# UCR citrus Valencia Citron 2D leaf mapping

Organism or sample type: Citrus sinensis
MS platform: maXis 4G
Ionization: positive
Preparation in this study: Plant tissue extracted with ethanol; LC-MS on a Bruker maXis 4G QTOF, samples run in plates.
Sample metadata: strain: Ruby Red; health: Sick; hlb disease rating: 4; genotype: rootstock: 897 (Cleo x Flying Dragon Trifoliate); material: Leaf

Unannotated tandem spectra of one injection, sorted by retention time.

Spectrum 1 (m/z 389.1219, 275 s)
81.036 (7), 86.096 (13), 129.054 (13), 140.060 (13), 145.011 (11), 169.015 (8), 178.028 (5), 213.053 (8), 229.991 (6), 244.923 (7), 244.957 (10), 271.173 (9), 293.171 (9), 302.041 (10), 314.071 (9), 329.059 (8), 333.777 (8), 340.937 (8), 341.069 (9), 342.103 (5), 344.052 (8), 344.936 (7), 348.095 (14), 355.075 (5), 359.036 (8), 359.075 (57), 360.086 (13), 364.035 (7), 374.198 (22), 378.127 (14), 378.923 (7), 386.759 (12), 389.122 (100)

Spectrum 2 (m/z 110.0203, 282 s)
77.998 (13), 87.005 (84), 88.008 (17), 96.010 (100), 97.009 (11), 97.029 (15), 98.015 (17), 99.013 (25), 104.038 (13)

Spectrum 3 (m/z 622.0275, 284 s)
145.055 (5), 159.075 (5), 167.999 (3), 228.926 (4), 243.947 (5), 250.887 (4), 263.955 (3), 270.889 (3), 272.938 (5), 274.910 (4), 275.978 (4), 285.937 (3), 289.999 (4), 310.998 (5), 331.960 (5), 337.076 (3), 341.197 (3), 341.266 (5), 351.956 (4), 359.185 (4), 373.976 (4), 379.170 (4), 391.959 (5), 403.213 (5), 413.971 (3), 440.357 (4), 475.991 (10), 494.014 (4), 533.212 (4), 540.008 (9), 552.172 (3), 558.003 (5), 560.710 (4), 585.255 (4), 620.235 (4), 622.027 (100)

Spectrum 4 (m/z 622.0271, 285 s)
123.012 (3), 161.055 (3), 179.046 (3), 186.957 (3), 190.980 (4), 206.974 (3), 221.918 (3), 227.928 (3), 237.039 (3), 242.929 (3), 243.941 (11), 246.912 (3), 267.950 (4), 268.980 (3), 269.941 (4), 278.074 (5), 289.932 (4), 331.949 (6), 332.072 (3), 332.960 (3), 353.249 (4), 376.918 (4), 393.969 (6), 404.676 (4), 413.977 (6), 415.973 (6), 444.941 (5), 447.001 (4), 456.004 (6), 478.814 (3), 540.021 (3), 558.016 (4), 564.164 (3), 579.701 (4), 613.236 (3), 622.030 (100)

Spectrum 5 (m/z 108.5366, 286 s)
87.007 (100), 96.008 (83), 99.936 (67)

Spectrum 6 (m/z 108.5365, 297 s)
81.068 (59), 87.003 (100), 96.007 (29), 103.015 (80)

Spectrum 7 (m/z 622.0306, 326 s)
168.007 (3), 207.984 (3), 231.915 (4), 240.947 (4), 265.054 (3), 288.926 (4), 289.944 (3), 321.030 (3), 324.869 (3), 329.957 (3), 333.007 (5), 336.934 (2), 349.924 (4), 354.223 (3), 360.775 (4), 377.233 (3), 384.041 (3), 391.973 (2), 395.966 (3), 423.283 (3), 444.814 (2), 463.057 (3), 470.985 (4), 475.991 (3), 477.988 (3), 501.311 (3), 502.150 (3), 503.065 (3), 528.857 (3), 538.990 (3), 540.003 (11), 542.028 (3), 558.010 (3), 587.225 (4), 620.025 (3), 622.033 (100)

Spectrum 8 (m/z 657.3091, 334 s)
97.096 (2), 111.042 (2), 121.048 (2), 188.094 (1), 209.077 (1), 223.111 (1), 227.082 (4), 245.139 (2), 267.058 (5), 267.121 (3), 337.107 (2), 338.109 (2), 341.089 (1), 348.927 (2), 349.042 (1), 362.139 (1), 402.972 (1), 413.178 (11), 414.840 (2), 450.935 (1), 451.971 (2), 453.212 (3), 454.209 (2), 454.300 (2), 474.904 (1), 524.107 (2), 543.000 (2), 546.769 (1), 587.026 (2), 590.129 (1), 590.297 (2), 595.792 (1), 611.027 (1), 613.024 (2), 654.353 (3), 657.309 (100)

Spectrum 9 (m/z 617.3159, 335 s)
111.023 (8), 111.044 (21), 123.081 (9), 151.072 (7), 169.084 (18), 187.096 (21), 188.009 (8), 188.107 (10), 227.134 (7), 245.137 (45), 267.954 (6), 296.936 (8), 311.950 (7), 324.990 (6), 326.102 (8), 356.148 (8), 396.004 (6), 428.889 (6), 455.985 (16), 466.873 (8), 477.736 (7), 486.821 (8), 498.488 (11), 498.545 (9), 511.666 (7), 534.144 (14), 540.012 (7), 546.898 (6), 554.346 (7), 560.011 (7), 560.275 (9), 567.763 (6), 599.428 (6), 604.033 (9), 613.972 (7), 617.316 (100)

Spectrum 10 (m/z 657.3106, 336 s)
187.098 (4), 209.085 (3), 243.019 (2), 245.145 (3), 246.148 (2), 267.118 (8), 280.250 (2), 280.904 (3), 283.904 (3), 326.793 (2), 351.185 (2), 370.887 (2), 373.046 (2), 374.835 (3), 399.127 (2), 413.179 (16), 425.138 (2), 430.139 (2), 439.184 (2), 446.440 (4), 453.210 (6), 454.218 (2), 524.894 (3), 525.307 (2), 562.277 (2), 585.985 (3), 590.939 (2), 597.251 (2), 619.358 (2), 634.106 (2), 639.188 (2), 639.349 (3), 647.308 (2), 654.336 (2), 654.995 (3), 657.306 (100)

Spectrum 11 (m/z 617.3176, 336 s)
111.044 (6), 157.048 (9), 158.912 (6), 169.088 (21), 170.088 (8), 175.115 (7), 187.095 (44), 188.948 (5), 193.127 (10), 227.131 (30), 233.003 (6), 245.138 (17), 245.938 (8), 266.898 (6), 277.143 (6), 290.941 (6), 302.135 (6), 322.364 (10), 337.099 (11), 346.790 (6), 352.916 (7), 352.947 (6), 373.191 (27), 383.238 (6), 405.009 (7), 477.008 (6), 497.074 (7), 536.493 (7), 559.282 (9), 561.122 (6), 564.901 (6), 571.453 (7), 572.965 (8), 575.052 (6), 595.843 (6), 617.321 (100)

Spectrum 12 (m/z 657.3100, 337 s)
80.945 (2), 123.082 (2), 125.095 (2), 175.003 (2), 187.099 (2), 239.030 (2), 245.131 (3), 248.831 (2), 248.934 (2), 251.079 (2), 288.029 (2), 315.033 (2), 337.089 (2), 345.122 (2), 368.922 (2), 374.193 (3), 395.162 (2), 399.009 (2), 406.958 (2), 410.161 (3), 413.177 (20), 414.179 (3), 424.831 (2), 440.055 (2), 453.209 (14), 454.196 (2), 459.930 (2), 474.948 (2), 590.804 (3), 591.033 (2), 619.031 (2), 619.337 (2), 626.015 (2), 632.075 (2), 654.386 (2), 657.311 (100)

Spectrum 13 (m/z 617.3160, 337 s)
98.949 (7), 101.055 (11), 111.043 (10), 129.055 (12), 159.019 (10), 169.051 (12), 169.085 (19), 187.096 (48), 188.096 (16), 212.919 (7), 226.956 (7), 227.130 (35), 229.918 (13), 234.965 (9), 245.142 (24), 274.932 (7), 291.942 (7), 336.006 (7), 337.141 (15), 337.217 (10), 373.217 (12), 383.014 (9), 393.970 (10), 395.963 (8), 401.910 (8), 434.055 (9), 443.060 (9), 477.987 (11), 527.143 (9), 537.065 (7), 542.976 (7), 556.061 (9), 558.044 (7), 559.270 (12), 592.899 (7), 617.321 (100)

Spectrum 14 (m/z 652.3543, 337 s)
129.055 (7), 130.053 (11), 130.079 (7), 169.082 (10), 176.002 (9), 176.992 (11), 187.099 (100), 227.096 (8), 227.133 (15), 245.139 (52), 246.144 (18), 311.193 (11), 327.215 (15), 337.106 (38), 338.104 (9), 339.105 (10), 340.191 (10), 355.212 (9), 373.186 (31), 374.190 (30), 386.840 (8), 396.892 (10), 413.179 (33), 431.226 (37), 438.340 (10), 488.850 (7), 522.868 (10), 555.310 (8), 583.985 (8), 596.557 (8), 604.840 (12), 612.016 (10), 617.310 (39), 618.330 (14), 650.089 (9), 652.361 (42)

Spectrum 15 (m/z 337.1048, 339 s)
115.056 (3), 127.109 (4), 148.070 (4), 187.087 (4), 214.859 (3), 240.934 (4), 244.085 (3), 253.074 (7), 254.858 (3), 260.961 (3), 268.973 (4), 276.932 (3), 280.122 (3), 287.904 (2), 295.082 (5), 324.091 (4), 335.207 (4), 337.105 (100)

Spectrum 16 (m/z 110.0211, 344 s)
87.005 (100), 90.005 (17), 96.011 (40), 97.007 (40), 99.010 (32), 110.020 (50)

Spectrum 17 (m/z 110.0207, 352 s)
87.005 (87), 96.010 (100), 98.020 (12), 99.014 (10), 106.014 (14)

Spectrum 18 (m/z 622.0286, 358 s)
133.100 (4), 138.016 (6), 149.087 (5), 207.076 (4), 228.140 (4), 245.946 (9), 254.925 (4), 270.946 (5), 291.937 (8), 292.929 (7), 294.938 (4), 297.161 (4), 309.948 (5), 332.108 (5), 336.936 (5), 342.966 (5), 351.909 (4), 352.928 (4), 356.965 (5), 372.977 (4), 373.960 (8), 411.981 (5), 413.143 (4), 413.984 (8), 414.878 (4), 441.171 (4), 442.921 (4), 456.007 (6), 478.000 (13), 506.767 (5), 526.750 (6), 540.001 (7), 558.029 (8), 559.008 (4), 561.123 (4), 622.029 (100)

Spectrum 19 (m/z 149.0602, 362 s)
105.028 (16), 126.026 (13), 128.005 (8), 140.053 (12), 145.009 (5), 146.007 (9), 149.058 (100)

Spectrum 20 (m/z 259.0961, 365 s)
107.085 (5), 131.048 (8), 131.999 (8), 134.997 (5), 135.078 (8), 157.067 (7), 172.094 (6), 173.059 (5), 175.040 (5), 181.069 (6), 187.044 (7), 189.031 (8), 189.050 (13), 190.062 (8), 201.054 (17), 203.074 (5), 205.051 (5), 207.915 (5), 212.070 (7), 212.088 (6), 213.055 (17), 217.016 (7), 217.047 (21), 218.056 (6), 222.198 (10), 227.068 (6), 228.075 (5), 229.050 (13), 230.056 (6), 230.080 (7), 243.104 (100), 244.074 (5), 244.102 (12), 245.086 (8), 255.097 (9), 259.100 (68)

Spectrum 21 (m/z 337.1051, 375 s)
97.097 (4), 142.835 (5), 158.932 (4), 172.978 (5), 185.016 (4), 223.945 (3), 230.057 (6), 252.081 (4), 335.258 (6), 337.105 (100)

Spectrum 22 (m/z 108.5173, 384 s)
77.999 (24), 79.112 (44), 87.005 (69), 96.011 (100), 98.077 (13)

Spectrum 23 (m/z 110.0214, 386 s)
78.002 (17), 87.005 (100), 93.130 (17), 96.010 (83), 99.012 (22), 104.040 (9)

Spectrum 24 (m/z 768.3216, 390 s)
93.071 (8), 107.089 (12), 135.097 (8), 135.114 (10), 151.074 (10), 153.129 (100), 154.131 (8), 164.044 (7), 165.054 (9), 226.048 (12), 318.819 (7), 366.149 (9), 373.111 (11), 386.091 (7), 389.084 (17), 389.120 (10), 390.075 (7), 400.850 (8), 404.112 (27), 405.118 (8), 418.899 (10), 419.135 (93), 420.139 (43), 425.113 (7), 461.131 (7), 489.117 (9), 535.164 (10), 563.146 (16), 581.087 (9), 581.165 (10), 611.180 (8), 642.781 (7), 665.246 (7), 669.258 (14), 724.413 (8), 768.314 (32)

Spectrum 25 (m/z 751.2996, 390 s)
135.116 (17), 153.128 (100), 154.130 (16), 157.142 (7), 162.994 (5), 194.932 (3), 207.060 (4), 211.033 (3), 213.071 (3), 228.997 (3), 338.101 (3), 357.093 (4), 359.092 (3), 363.100 (4), 389.084 (3), 392.864 (6), 404.117 (7), 419.135 (18), 421.143 (6), 448.896 (4), 490.102 (4), 491.119 (4), 494.236 (3), 505.058 (4), 535.167 (4), 548.455 (5), 581.183 (3), 598.835 (3), 614.974 (4), 624.692 (3), 653.020 (4), 664.991 (4), 689.680 (3), 711.337 (3), 711.961 (3), 736.288 (3)

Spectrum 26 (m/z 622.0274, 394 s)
145.996 (5), 146.973 (6), 204.972 (5), 210.921 (4), 269.934 (4), 283.009 (7), 286.956 (3), 287.950 (5), 321.187 (5), 329.959 (7), 331.956 (7), 337.274 (6), 338.281 (3), 338.799 (3), 352.929 (3), 372.945 (4), 380.939 (4), 396.941 (4), 404.908 (5), 418.884 (5), 457.296 (4), 474.857 (5), 496.016 (4), 508.939 (4), 522.905 (6), 533.852 (5), 539.982 (7), 558.021 (13), 558.919 (4), 562.465 (4), 587.315 (4), 595.052 (5), 619.253 (7), 619.287 (17), 620.272 (5), 622.029 (100)

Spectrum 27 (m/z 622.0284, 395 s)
168.113 (3), 175.007 (4), 194.058 (5), 222.957 (3), 226.955 (4), 235.952 (4), 246.906 (3), 254.905 (3), 258.974 (3), 284.890 (3), 287.952 (4), 288.922 (3), 290.924 (6), 304.979 (3), 311.968 (3), 312.915 (3), 313.103 (3), 313.154 (4), 337.278 (3), 372.947 (4), 373.138 (3), 390.823 (3), 391.973 (3), 393.972 (4), 431.240 (5), 434.973 (3), 464.001 (3), 476.000 (3), 539.874 (3), 540.007 (15), 551.755 (2), 558.033 (4), 576.651 (2), 578.968 (3), 620.272 (5), 622.029 (100)

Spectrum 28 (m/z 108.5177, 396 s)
87.005 (27), 95.806 (8), 96.009 (9), 97.514 (23), 98.512 (100), 99.516 (8)

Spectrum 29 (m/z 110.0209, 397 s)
78.002 (28), 86.005 (12), 87.006 (100), 96.009 (24), 97.007 (10), 98.895 (5), 99.015 (26), 105.016 (10), 107.017 (14), 108.016 (12)

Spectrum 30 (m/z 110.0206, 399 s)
87.006 (60), 87.121 (6), 88.006 (13), 90.899 (7), 93.043 (14), 96.011 (100), 98.017 (10), 99.013 (6), 106.014 (12)
